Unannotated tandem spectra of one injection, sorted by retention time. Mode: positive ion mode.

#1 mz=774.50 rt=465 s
strong (>30%): 769.351 768.851 769.850
medium (5-30%): 770.351 645.329 758.413 753.393 445.249 574.285 646.329 765.400 759.421 767.416 754.391
weak (<5%): 757.426 750.451 751.414 758.222

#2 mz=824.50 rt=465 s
strong (>30%): 808.499 818.481 809.487 796.501 807.308 807.457 810.495 811.461 819.480 806.813 797.490 794.484
medium (5-30%): 807.805 804.471 765.396 818.315 816.463 820.462

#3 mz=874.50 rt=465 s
strong (>30%): 864.473 860.491 865.468 852.540 851.457
medium (5-30%): 838.523 854.499 861.500 855.532 839.515 862.489 867.437 856.788 850.432 854.580 850.505 871.437 870.570

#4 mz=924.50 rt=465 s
strong (>30%): 906.508 908.495 919.514 905.543 907.547 860.484 861.476 922.500 915.452 904.512 875.254 838.511
medium (5-30%): 918.429 907.335 916.516 915.497 903.443 903.706

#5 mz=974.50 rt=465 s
strong (>30%): 971.552 961.508 962.511 972.557 960.553 959.559 950.563
medium (5-30%): 963.566 949.574 953.850 953.533 876.459 877.455 920.559 966.179 965.549 935.593 967.540

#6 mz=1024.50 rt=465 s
strong (>30%): 1020.510 1021.516
medium (5-30%): 1022.510 1005.535 1003.528 1004.532 1007.545 1006.553 1019.543 1017.531
weak (<5%): 1016.595 1002.541 1008.550 1013.565 1001.544 1016.505 1015.558

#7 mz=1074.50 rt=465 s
strong (>30%): 1072.583 1058.471 1056.594 1057.613 1060.478 971.577 1061.650 987.544 1060.646 1059.480
medium (5-30%): 1070.600 989.527 1058.614 1067.057 1071.621 1060.572 1057.951 1065.452

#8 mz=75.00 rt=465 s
strong (>30%): 59.049
medium (5-30%): 69.044 61.039 60.045 53.001 67.051 53.039 58.064 55.054
weak (<5%): 72.079 52.026 51.030 73.062 70.063 60.078

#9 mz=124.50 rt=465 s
strong (>30%): 118.085 58.064 59.048
medium (5-30%): 73.065 65.038 59.071 114.091 72.080 107.070 81.069 91.054 108.082 69.070 110.054 79.053 119.092 111.078 89.058

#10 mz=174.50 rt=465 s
strong (>30%): 149.022 135.043 135.107 163.037 162.111 73.065
medium (5-30%): 158.095 117.065 84.959 133.065 169.076 107.049 59.048 170.095 69.069 91.053 153.072 172.108

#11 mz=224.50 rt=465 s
strong (>30%): 216.159 149.022 205.158 100.075 159.067 220.178 217.164 77.037
medium (5-30%): 119.083 93.070 91.052 129.067 173.083 165.057 219.180 217.108 193.127 177.056

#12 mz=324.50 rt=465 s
strong (>30%): 303.139 305.145 133.088 321.131 311.199 283.178 301.126 289.122 309.166 319.112 317.119 255.112 242.099 235.163 212.092 199.174 197.927 291.182

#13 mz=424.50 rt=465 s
strong (>30%): 415.254 416.259 133.086
medium (5-30%): 177.112 89.060 409.182 417.258 221.138 371.228 411.219
weak (<5%): 265.166 420.260 327.203 419.757 419.258 309.188 283.175 401.258

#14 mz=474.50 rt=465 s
strong (>30%): 453.209 455.240 454.214
medium (5-30%): 456.240 472.274 467.186 341.018 445.120 460.289
weak (<5%): 459.294 429.086 446.118 461.276 325.697 469.195 133.087 447.120 462.286

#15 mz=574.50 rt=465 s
strong (>30%): 560.328 571.272 557.262 543.296 551.213
medium (5-30%): 557.345 561.330 564.348 570.358 565.297 556.346 559.787 553.226 544.310 562.337 558.257 558.328 572.354

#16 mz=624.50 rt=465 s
strong (>30%): 603.795 604.296 574.298 604.798 445.255
medium (5-30%): 622.773 615.286 614.788 605.299 610.189 431.158 544.243 403.164 120.082 575.296 562.254 446.256 302.101

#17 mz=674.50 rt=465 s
strong (>30%): 645.333 574.295 646.334 445.255
medium (5-30%): 666.394 649.380 667.413 446.152 668.411 274.103 575.298 652.364 428.145 657.277 593.227 653.402 667.321 663.383

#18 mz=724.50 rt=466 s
strong (>30%): 707.401 685.428 709.411 713.770 708.401 686.424 714.273 705.779 714.773 710.412
medium (5-30%): 711.406 721.413 706.290 715.273 697.419 703.303 698.418 704.321

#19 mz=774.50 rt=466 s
strong (>30%): 768.852 769.356 769.858
medium (5-30%): 645.335 770.354 758.419 574.296 753.403 445.253 754.404 646.340 759.421 765.408
weak (<5%): 759.849 460.169 757.447 766.416 753.467

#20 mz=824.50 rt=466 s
strong (>30%): 808.493 809.496 807.306 806.801 818.470 819.473 808.320
medium (5-30%): 822.515 749.417 796.504 818.298 818.790 807.815 820.479 812.435 810.500 817.806 821.441

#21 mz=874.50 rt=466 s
strong (>30%): 864.466 860.491 865.467 861.505 854.514
medium (5-30%): 838.501 866.458 862.487 852.504 851.457 855.488 850.459 854.926 839.503 863.530 858.492 857.310 868.429

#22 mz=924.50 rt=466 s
strong (>30%): 905.527 908.487 919.556 906.543 920.530 908.549 910.491 860.487 906.473 909.498 907.551
medium (5-30%): 917.495 907.447 861.501 820.514 904.524 922.001 907.240

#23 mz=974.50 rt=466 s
strong (>30%): 971.552 961.522 972.568 959.541 963.519 962.536 965.572 876.462 950.578 954.173
medium (5-30%): 949.586 969.514 953.866 960.577 877.476 966.206 966.571 951.579

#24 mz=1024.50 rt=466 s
strong (>30%): 1020.518 1021.508
medium (5-30%): 1022.511 1003.526 1005.535 1006.557 1004.563 1015.563
weak (<5%): 1017.587 1007.557 1008.584 1021.048 1002.224 1018.518 1019.564 987.516 1014.487 1001.503

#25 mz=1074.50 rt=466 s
strong (>30%): 1072.586 1058.482 1057.606 1060.634 971.558 1059.437 1070.617 1056.598 987.520 988.539 972.564 1060.460 1055.603 1061.671 1069.899
medium (5-30%): 1054.568 1058.084 1071.603

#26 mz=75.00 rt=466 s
strong (>30%): 59.050
medium (5-30%): 69.042 61.034 60.051 55.052 53.001 60.080 56.051
weak (<5%): 70.067 58.066 72.043 51.022 62.017 53.037 72.085 65.037 58.875

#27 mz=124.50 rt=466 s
strong (>30%): 118.084 58.065
medium (5-30%): 59.049 73.065 121.027 59.072 79.054 77.037 65.038 91.053 109.008 119.088 122.093 114.089 72.080 108.078 94.059 92.053

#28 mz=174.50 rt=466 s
strong (>30%): 135.042 149.023 163.040 91.054 135.100 133.063 115.050 153.126 93.068 59.049 162.117 84.958 152.142
medium (5-30%): 157.091 73.064 141.957 117.066 170.095

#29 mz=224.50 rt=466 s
strong (>30%): 149.025 205.159 216.162 100.076 220.184
medium (5-30%): 165.056 173.087 177.056 217.164 219.173 145.100 93.068 69.070 91.055 160.103 214.090 217.112 77.039

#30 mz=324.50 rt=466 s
strong (>30%): 305.141 289.117 301.131 133.089 255.116 321.136 177.115 311.217 316.208 197.928 319.119 313.101 189.099 303.141 199.169 283.179 309.168 59.058

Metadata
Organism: Homo sapiens
Mass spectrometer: TripleTOF 5600+
Sample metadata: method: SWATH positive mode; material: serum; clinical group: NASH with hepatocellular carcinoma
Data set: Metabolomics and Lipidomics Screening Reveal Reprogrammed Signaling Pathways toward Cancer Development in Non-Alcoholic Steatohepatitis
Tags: NASH, HCC, Cancer, Metabolomics
